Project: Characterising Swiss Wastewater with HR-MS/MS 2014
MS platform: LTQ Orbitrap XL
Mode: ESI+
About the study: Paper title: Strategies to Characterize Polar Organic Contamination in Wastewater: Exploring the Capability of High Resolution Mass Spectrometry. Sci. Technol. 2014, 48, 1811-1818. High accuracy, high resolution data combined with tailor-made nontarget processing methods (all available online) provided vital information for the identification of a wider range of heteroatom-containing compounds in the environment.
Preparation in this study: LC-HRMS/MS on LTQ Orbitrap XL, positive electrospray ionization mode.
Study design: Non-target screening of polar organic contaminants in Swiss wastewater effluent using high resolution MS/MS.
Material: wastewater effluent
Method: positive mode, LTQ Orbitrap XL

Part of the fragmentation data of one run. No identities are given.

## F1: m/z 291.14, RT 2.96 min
{173.125, 6}
{188.024, 5}
{190.955, 6}
{205.138, 9}
{229.050, 3}
{231.002, 6}
{232.035, 4}
{245.079, 13}
{246.018, 6}
{246.956, 15}
{248.017, 3}
{249.113, 4}
{255.155, 4}
{256.080, 3}
{259.004, 18}
{262.993, 8}
{272.969, 100}
{274.002, 20}

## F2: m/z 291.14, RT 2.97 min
{93.880, 6}
{101.030, 7}
{118.961, 7}
{164.912, 8}
{173.942, 6}
{273.013, 7}
{273.122, 11}
{283.151, 6}
{291.141, 100}

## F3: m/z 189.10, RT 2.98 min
{112.882, 4}
{124.935, 6}
{140.917, 7}
{142.936, 4}
{144.899, 19}
{146.985, 3}
{156.894, 16}
{160.928, 100}
{170.952, 31}
{172.081, 23}

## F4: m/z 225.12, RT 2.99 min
{125.029, 9}
{125.888, 4}
{138.063, 5}
{139.851, 3}
{161.088, 5}
{163.005, 5}
{164.053, 3}
{164.905, 22}
{165.842, 3}
{167.077, 6}
{168.959, 32}
{179.051, 18}
{180.004, 3}
{180.974, 7}
{183.066, 6}
{188.968, 8}
{192.896, 10}
{196.892, 12}
{206.997, 100}
{207.977, 29}
{210.012, 4}

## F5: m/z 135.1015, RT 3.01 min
{58.941, 6}
{116.912, 100}

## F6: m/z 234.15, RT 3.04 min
{80.963, 15}
{119.103, 4}
{145.977, 4}
{146.957, 6}
{147.882, 12}
{149.026, 4}
{159.909, 4}
{164.063, 4}
{168.922, 4}
{169.966, 4}
{174.062, 7}
{174.914, 4}
{175.934, 5}
{178.058, 16}
{187.936, 28}
{189.180, 4}
{190.053, 12}
{192.007, 3}
{197.971, 9}
{198.939, 8}
{201.866, 8}
{206.131, 20}
{215.925, 100}
{216.921, 55}
{218.911, 4}

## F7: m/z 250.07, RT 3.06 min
{91.952, 3}
{107.863, 10}
{135.924, 4}
{155.844, 100}
{156.866, 8}
{160.927, 3}
{162.828, 3}
{164.935, 4}
{166.959, 31}
{177.965, 4}
{183.939, 64}
{190.013, 7}
{192.012, 8}
{203.955, 15}
{206.105, 8}
{213.983, 4}
{221.936, 4}
{231.950, 96}
{233.035, 13}

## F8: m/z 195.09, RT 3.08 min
{88.971, 11}
{94.905, 4}
{96.875, 5}
{120.912, 9}
{126.979, 5}
{133.051, 14}
{133.895, 3}
{134.953, 8}
{137.934, 75}
{138.923, 3}
{148.949, 59}
{150.914, 7}
{153.021, 25}
{158.913, 4}
{162.975, 9}
{166.942, 17}
{176.934, 100}
{177.948, 14}

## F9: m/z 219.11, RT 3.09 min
{78.009, 3}
{118.947, 4}
{129.883, 23}
{132.975, 4}
{137.051, 6}
{159.043, 9}
{160.021, 4}
{162.026, 6}
{162.957, 3}
{172.889, 12}
{173.922, 11}
{175.004, 7}
{175.966, 3}
{177.046, 3}
{186.986, 4}
{191.049, 9}
{200.909, 100}
{201.904, 19}
{202.976, 10}
{204.097, 8}

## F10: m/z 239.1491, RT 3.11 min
{88.891, 44}
{132.936, 100}
{151.059, 10}
{165.035, 3}
{176.929, 22}
{178.893, 5}
{181.985, 23}
{192.940, 6}
{194.995, 20}
{203.043, 5}
{206.942, 11}
{220.960, 53}
{221.933, 10}

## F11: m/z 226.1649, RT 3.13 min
{126.009, 4}
{139.974, 3}
{142.020, 4}
{148.953, 3}
{150.012, 4}
{152.016, 5}
{153.935, 3}
{164.981, 4}
{165.915, 6}
{167.935, 3}
{170.013, 35}
{179.991, 17}
{181.071, 3}
{183.935, 34}
{193.911, 20}
{195.911, 4}
{198.051, 8}
{208.019, 84}
{208.903, 100}

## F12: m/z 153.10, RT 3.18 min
{69.907, 7}
{83.968, 33}
{85.049, 5}
{92.876, 14}
{96.982, 22}
{107.081, 7}
{107.962, 4}
{109.003, 13}
{109.909, 32}
{110.943, 67}
{117.972, 4}
{121.010, 5}
{125.005, 35}
{134.877, 95}
{135.929, 100}

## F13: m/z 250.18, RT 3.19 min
{90.909, 5}
{107.915, 5}
{114.931, 7}
{115.977, 4}
{135.863, 26}
{149.947, 5}
{155.892, 59}
{156.838, 4}
{161.016, 6}
{162.945, 20}
{163.971, 3}
{166.917, 37}
{176.017, 4}
{179.038, 4}
{183.963, 38}
{188.025, 4}
{190.032, 9}
{192.073, 4}
{203.969, 18}
{204.923, 4}
{205.982, 8}
{214.090, 4}
{215.121, 4}
{217.947, 5}
{222.161, 10}
{231.988, 100}
{232.911, 14}
{235.024, 9}

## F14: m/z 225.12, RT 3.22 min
{125.008, 4}
{126.006, 11}
{138.916, 7}
{139.911, 16}
{151.113, 3}
{152.929, 4}
{162.983, 4}
{164.987, 4}
{178.981, 14}
{179.951, 4}
{180.902, 4}
{182.014, 4}
{182.935, 24}
{189.079, 8}
{192.958, 10}
{196.932, 8}
{206.945, 100}
{207.960, 18}

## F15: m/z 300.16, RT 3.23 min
{171.957, 5}
{183.024, 16}
{196.135, 6}
{198.932, 75}
{199.869, 7}
{200.988, 7}
{210.096, 5}
{213.072, 6}
{215.011, 7}
{220.008, 8}
{224.949, 16}
{229.078, 9}
{239.964, 12}
{240.978, 17}
{242.970, 22}
{246.213, 6}
{254.000, 15}
{255.042, 7}
{256.029, 13}
{256.985, 22}
{258.090, 7}
{264.113, 12}
{264.880, 7}
{268.153, 6}
{272.159, 15}
{281.992, 100}
{283.015, 61}
{284.909, 14}

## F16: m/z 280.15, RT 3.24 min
{166.037, 4}
{180.024, 3}
{190.880, 16}
{191.910, 3}
{193.874, 3}
{208.009, 4}
{210.000, 10}
{211.934, 6}
{216.049, 5}
{218.017, 4}
{219.994, 11}
{221.042, 5}
{234.038, 12}
{234.957, 5}
{236.029, 8}
{238.020, 5}
{244.126, 8}
{247.832, 23}
{250.084, 3}
{250.990, 4}
{252.044, 7}
{262.004, 100}
{263.029, 20}

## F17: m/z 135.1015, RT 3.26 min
{72.879, 51}
{88.900, 100}
{89.960, 9}
{107.015, 5}
{116.895, 65}

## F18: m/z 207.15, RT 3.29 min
{72.013, 14}
{88.997, 9}
{101.019, 8}
{118.921, 5}
{123.071, 13}
{124.947, 5}
{128.996, 6}
{132.945, 13}
{136.055, 6}
{137.095, 10}
{144.918, 76}
{146.943, 6}
{148.002, 17}
{148.951, 5}
{149.928, 29}
{150.920, 44}
{161.073, 17}
{162.037, 5}
{162.851, 18}
{163.983, 7}
{165.077, 21}
{165.873, 5}
{174.017, 61}
{174.963, 12}
{178.924, 28}
{188.964, 100}
{190.019, 27}
{191.993, 10}

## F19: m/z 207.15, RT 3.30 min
{89.107, 3}
{90.910, 3}
{109.072, 4}
{121.909, 4}
{136.021, 46}
{136.100, 4}
{137.872, 3}
{150.037, 100}
{159.091, 5}
{161.106, 5}
{165.835, 4}
{174.115, 19}
{179.064, 4}
{184.867, 3}

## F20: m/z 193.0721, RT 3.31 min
{71.969, 3}
{88.908, 9}
{106.946, 5}
{110.085, 4}
{124.948, 6}
{132.964, 5}
{135.092, 6}
{137.010, 6}
{137.914, 64}
{148.946, 9}
{150.061, 6}
{150.894, 11}
{153.089, 6}
{163.036, 10}
{164.080, 3}
{165.029, 3}
{166.995, 30}
{176.924, 55}
{177.983, 100}

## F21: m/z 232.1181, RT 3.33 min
{90.965, 3}
{99.020, 14}
{114.019, 4}
{135.888, 11}
{142.139, 4}
{146.001, 11}
{147.938, 21}
{153.986, 14}
{160.962, 3}
{161.975, 9}
{163.165, 3}
{169.972, 5}
{174.000, 7}
{174.988, 8}
{176.001, 8}
{178.052, 8}
{187.978, 20}
{189.103, 4}
{189.954, 13}
{192.066, 5}
{197.984, 8}
{198.927, 18}
{201.962, 8}
{205.101, 4}
{205.952, 18}
{215.922, 100}
{216.903, 59}
{219.021, 5}

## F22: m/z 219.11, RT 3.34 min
{71.947, 12}
{72.932, 6}
{116.930, 6}
{118.950, 4}
{133.019, 3}
{134.915, 72}
{135.949, 100}
{137.061, 9}
{144.918, 4}
{147.981, 11}
{159.024, 6}
{159.862, 4}
{161.992, 4}
{163.055, 5}
{172.978, 12}
{174.076, 5}
{174.980, 3}
{175.980, 4}
{177.024, 4}
{183.967, 3}
{187.020, 6}
{189.980, 8}
{191.001, 7}
{200.996, 54}
{201.949, 20}
{202.962, 8}

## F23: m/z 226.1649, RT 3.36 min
{142.024, 4}
{161.973, 3}
{164.955, 4}
{166.048, 6}
{167.951, 7}
{169.969, 26}
{179.977, 13}
{183.920, 19}
{189.950, 5}
{193.945, 6}
{197.960, 4}
{207.982, 79}
{208.950, 100}

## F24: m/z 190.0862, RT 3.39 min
{115.975, 3}
{118.959, 3}
{127.911, 27}
{135.938, 5}
{145.980, 3}
{156.031, 11}
{159.908, 57}
{164.010, 6}
{173.943, 100}
{174.851, 12}

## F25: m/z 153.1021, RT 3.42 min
{96.947, 10}
{106.944, 9}
{109.012, 6}
{111.010, 27}
{124.850, 16}
{134.860, 100}
{135.947, 48}
{138.082, 4}

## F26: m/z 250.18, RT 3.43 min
{87.930, 6}
{90.877, 26}
{104.996, 5}
{119.010, 7}
{136.007, 5}
{140.033, 4}
{149.988, 7}
{157.981, 89}
{160.945, 100}
{162.915, 10}
{163.990, 4}
{166.885, 4}
{176.061, 3}
{189.994, 9}
{190.989, 4}
{203.977, 11}
{205.966, 11}
{208.040, 3}
{214.014, 4}
{217.906, 4}
{222.141, 7}
{231.937, 92}
{233.037, 11}

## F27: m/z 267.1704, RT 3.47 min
{85.885, 8}
{123.956, 11}
{181.953, 100}
{208.971, 26}
{221.001, 3}
{231.056, 3}
{249.005, 22}

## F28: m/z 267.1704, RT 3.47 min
{54.977, 3}
{86.060, 23}
{97.064, 21}
{98.060, 32}
{124.075, 100}
{128.062, 15}
{129.070, 7}
{133.065, 4}
{142.078, 12}
{143.085, 87}
{144.093, 4}
{157.101, 35}
{161.096, 12}
{171.940, 3}
{182.117, 49}
{185.830, 4}
{191.017, 3}
{192.867, 3}
{205.943, 3}
{249.160, 4}
{267.169, 16}

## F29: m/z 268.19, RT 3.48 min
{85.917, 5}
{89.980, 8}
{105.913, 8}
{106.891, 31}
{116.870, 19}
{123.936, 10}
{125.005, 5}
{128.890, 9}
{136.048, 8}
{164.957, 5}
{166.119, 7}
{181.935, 31}
{182.910, 62}
{204.018, 4}
{204.949, 17}
{207.957, 7}
{208.908, 11}
{209.978, 12}
{212.074, 4}
{221.973, 13}
{223.088, 4}
{223.996, 4}
{226.111, 4}
{232.017, 11}
{235.996, 7}
{240.089, 7}
{250.047, 100}
{250.975, 22}

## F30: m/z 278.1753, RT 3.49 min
{151.000, 3}
{170.043, 3}
{179.979, 13}
{188.056, 4}
{191.084, 6}
{191.839, 3}
{194.000, 4}
{206.026, 5}
{212.080, 4}
{216.009, 9}
{217.983, 6}
{220.018, 9}
{220.932, 9}
{222.114, 5}
{234.012, 20}
{234.965, 5}
{235.949, 10}
{236.985, 4}
{244.180, 6}
{248.003, 23}
{252.062, 7}
{261.994, 100}
{263.004, 22}

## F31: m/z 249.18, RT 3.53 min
{149.008, 5}
{160.916, 4}
{162.966, 6}
{166.863, 3}
{168.916, 4}
{176.125, 4}
{185.025, 3}
{189.118, 8}
{193.125, 5}
{202.867, 10}
{204.980, 12}
{205.887, 4}
{206.973, 12}
{212.941, 4}
{217.141, 6}
{221.068, 8}
{230.941, 100}
{232.021, 8}

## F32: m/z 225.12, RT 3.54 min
{124.997, 8}
{136.953, 4}
{144.014, 17}
{151.038, 5}
{160.905, 8}
{162.915, 6}
{163.919, 4}
{164.859, 11}
{168.006, 3}
{178.993, 17}
{180.060, 4}
{180.933, 8}
{183.112, 6}
{189.042, 6}
{192.946, 13}
{196.925, 18}
{206.989, 100}
{207.905, 47}
{210.046, 3}

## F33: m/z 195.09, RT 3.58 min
{88.869, 9}
{107.982, 11}
{133.015, 4}
{135.006, 6}
{135.882, 4}
{137.847, 56}
{138.906, 5}
{148.982, 20}
{149.865, 8}
{152.886, 15}
{166.956, 44}
{168.059, 7}
{176.932, 100}
{177.918, 36}
{179.877, 6}

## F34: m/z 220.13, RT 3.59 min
{94.887, 40}
{95.895, 5}
{125.948, 11}
{134.976, 4}
{138.012, 4}
{173.929, 12}
{174.955, 5}
{175.952, 5}
{178.044, 4}
{184.919, 8}
{191.937, 12}
{201.973, 100}
{202.973, 51}
{204.948, 3}

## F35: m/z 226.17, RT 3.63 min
{127.966, 4}
{141.959, 4}
{147.874, 3}
{156.003, 9}
{162.039, 3}
{164.058, 9}
{165.982, 9}
{169.970, 25}
{179.950, 21}
{180.940, 3}
{181.968, 3}
{183.990, 40}
{185.029, 3}
{190.051, 6}
{194.093, 6}
{196.981, 3}
{198.044, 9}
{207.941, 100}
{208.998, 19}

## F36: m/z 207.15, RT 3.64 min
{71.877, 14}
{88.944, 4}
{96.939, 6}
{119.877, 5}
{121.109, 4}
{123.011, 4}
{131.977, 3}
{132.919, 12}
{135.093, 6}
{137.044, 13}
{145.004, 10}
{147.077, 7}
{147.945, 4}
{148.895, 7}
{150.009, 5}
{150.989, 25}
{160.949, 27}
{161.915, 7}
{163.117, 9}
{164.173, 5}
{164.948, 19}
{174.969, 11}
{177.022, 4}
{178.046, 9}
{179.036, 21}
{188.976, 100}
{189.881, 18}
{192.042, 9}

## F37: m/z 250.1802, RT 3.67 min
{90.895, 37}
{157.966, 100}
{166.923, 16}
{232.040, 34}
{233.000, 4}

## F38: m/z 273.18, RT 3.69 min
{102.004, 4}
{121.034, 14}
{148.990, 8}
{149.942, 12}
{166.951, 6}
{195.995, 100}
{212.923, 4}
{231.002, 36}
{238.024, 4}
{255.059, 13}

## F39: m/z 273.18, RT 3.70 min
{79.091, 3}
{102.121, 7}
{121.138, 21}
{139.071, 3}
{149.089, 19}
{150.096, 34}
{167.067, 25}
{196.101, 100}
{231.139, 26}
{255.175, 6}

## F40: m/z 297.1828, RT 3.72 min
{122.898, 53}
{187.027, 10}
{232.053, 6}
{233.034, 8}
{234.037, 100}
{250.099, 4}
{251.025, 6}
{252.023, 10}
{261.025, 32}
{262.013, 79}
{264.058, 4}
{265.074, 3}
{266.149, 3}
{278.069, 4}
{278.972, 32}
{279.986, 21}
{281.076, 5}
{282.027, 21}

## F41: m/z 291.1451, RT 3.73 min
{122.880, 46}
{181.011, 7}
{201.964, 4}
{229.952, 100}
{244.976, 3}
{247.027, 6}
{257.920, 32}
{258.995, 3}
{260.947, 39}
{273.011, 25}
{273.898, 4}
{275.002, 21}
{275.999, 18}

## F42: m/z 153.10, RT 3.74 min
{83.001, 14}
{83.962, 18}
{92.969, 7}
{106.954, 14}
{108.917, 5}
{110.991, 35}
{125.086, 22}
{134.948, 100}

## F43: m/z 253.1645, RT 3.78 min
{88.925, 8}
{98.967, 4}
{133.081, 8}
{148.980, 3}
{150.970, 4}
{171.074, 7}
{177.011, 12}
{189.001, 5}
{191.003, 4}
{193.031, 6}
{193.968, 5}
{195.096, 7}
{196.904, 11}
{206.945, 29}
{208.114, 3}
{209.076, 5}
{211.017, 3}
{217.010, 5}
{221.060, 5}
{225.090, 6}
{234.991, 100}
{235.911, 14}

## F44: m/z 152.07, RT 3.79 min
{108.978, 4}
{110.009, 19}
{123.903, 13}
{133.889, 56}
{134.884, 100}

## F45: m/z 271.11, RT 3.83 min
{85.960, 43}
{135.018, 3}
{149.955, 4}
{166.932, 62}
{167.991, 4}
{184.038, 3}
{194.049, 4}
{197.014, 7}
{207.050, 5}
{209.096, 13}
{210.936, 9}
{213.017, 27}
{215.176, 3}
{224.999, 15}
{226.028, 8}
{227.101, 18}
{228.016, 6}
{228.971, 8}
{234.959, 11}
{236.197, 6}
{239.082, 6}
{240.208, 4}
{243.066, 16}
{253.009, 100}
{254.051, 32}
{256.133, 6}

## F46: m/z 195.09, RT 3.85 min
{83.975, 9}
{88.913, 4}
{108.863, 4}
{111.017, 4}
{121.019, 8}
{132.861, 7}
{134.991, 7}
{136.950, 3}
{137.892, 73}
{139.002, 4}
{149.011, 9}
{151.003, 7}
{152.885, 16}
{162.911, 26}
{163.947, 15}
{165.914, 3}
{167.037, 18}
{176.921, 100}
{177.938, 25}

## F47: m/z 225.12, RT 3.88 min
{93.857, 4}
{139.888, 19}
{143.047, 4}
{155.008, 7}
{160.955, 6}
{162.916, 4}
{164.913, 7}
{178.988, 11}
{180.840, 6}
{182.917, 15}
{189.054, 7}
{192.863, 27}
{196.932, 8}
{206.940, 100}
{207.923, 21}

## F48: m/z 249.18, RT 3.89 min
{163.934, 8}
{166.970, 4}
{178.995, 14}
{189.062, 10}
{191.075, 5}
{193.032, 3}
{203.081, 11}
{203.955, 5}
{204.993, 6}
{207.027, 7}
{213.059, 6}
{216.952, 7}
{221.099, 8}
{231.045, 100}
{231.985, 8}

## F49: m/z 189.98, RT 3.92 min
{80.913, 6}
{121.957, 4}
{129.958, 3}
{134.079, 3}
{143.990, 6}
{147.113, 4}
{147.979, 9}
{157.994, 4}
{161.998, 19}
{171.918, 70}
{172.875, 100}

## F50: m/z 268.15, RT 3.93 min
{97.993, 4}
{116.004, 5}
{116.918, 9}
{120.896, 19}
{144.999, 7}
{150.044, 4}
{165.013, 16}
{190.901, 31}
{193.789, 4}
{203.814, 5}
{208.083, 9}
{209.038, 3}
{209.986, 6}
{211.062, 7}
{221.979, 15}
{223.027, 6}
{223.943, 17}
{225.908, 20}
{231.939, 6}
{233.052, 7}
{236.059, 7}
{236.954, 4}
{240.065, 6}
{250.023, 100}
{250.879, 20}

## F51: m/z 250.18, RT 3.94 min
{90.962, 5}
{118.922, 13}
{129.922, 4}
{149.985, 4}
{157.912, 9}
{163.030, 5}
{164.972, 4}
{175.964, 4}
{180.087, 3}
{187.892, 3}
{189.988, 4}
{203.964, 26}
{204.995, 6}
{205.925, 4}
{214.071, 5}
{217.950, 5}
{222.090, 6}
{231.953, 100}
{232.991, 13}
